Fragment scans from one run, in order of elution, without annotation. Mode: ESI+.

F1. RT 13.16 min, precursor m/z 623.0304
540.0069 100
623.0267 98
477.9930 66
264.2678 57
455.9874 45
125.9924 44
226.9519 37
457.9766 30
395.9682 28
620.3914 28
540.0806 25
284.8116 24
158.9644 23
477.0003 22

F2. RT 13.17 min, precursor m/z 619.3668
540.0071 100
558.0016 44
455.9786 38
413.9800 35
619.3713 33
616.5790 29
475.9958 27
369.8115 23
216.9288 22
395.9688 22
388.9643 21
283.2772 20
540.1199 20
291.9342 20

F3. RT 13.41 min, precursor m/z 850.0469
807.9927 100
809.0065 34
850.0388 22
807.6857 15
286.2490 15
809.9940 14
184.0747 14
587.8406 14
86.0954 13
267.9035 13
574.7853 13
246.0357 13
208.9768 12
302.8729 12

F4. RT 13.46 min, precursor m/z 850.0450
807.9979 100
808.9987 22
808.0843 11
359.9539 8
765.7224 8
850.0557 8
470.4581 7
609.8127 7
618.8932 7
603.5259 7
204.0889 7
191.9307 6
227.1823 6
666.1390 6

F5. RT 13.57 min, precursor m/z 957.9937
843.2019 100
889.7755 97
668.9073 96
957.9937 96
622.0291 92
782.4858 86
886.0911 86
250.9400 85
500.8080 83
798.2790 83
303.0042 82
765.3704 80
293.9448 75
795.1873 75

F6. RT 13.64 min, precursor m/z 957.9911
863.8351 100
847.3626 98
911.6035 96
318.8001 90
760.6971 84
873.0498 84
834.9557 81
892.9501 81
940.9694 79
156.1421 76
702.6052 73
821.6714 73
365.1088 70
851.9285 69

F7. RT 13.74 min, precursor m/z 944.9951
944.9911 100
440.0222 57
559.0484 57
675.3183 53
405.2001 50
332.9234 50
806.4153 48
222.0136 46
625.9753 46
802.7784 45
323.1952 44
506.8181 44
840.8484 44
304.9589 43

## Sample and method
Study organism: Homo sapiens
Instrument: maXis
Preparation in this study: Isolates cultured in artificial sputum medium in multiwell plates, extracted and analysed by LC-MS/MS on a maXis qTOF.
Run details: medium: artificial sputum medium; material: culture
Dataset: CF Strains ASM Media
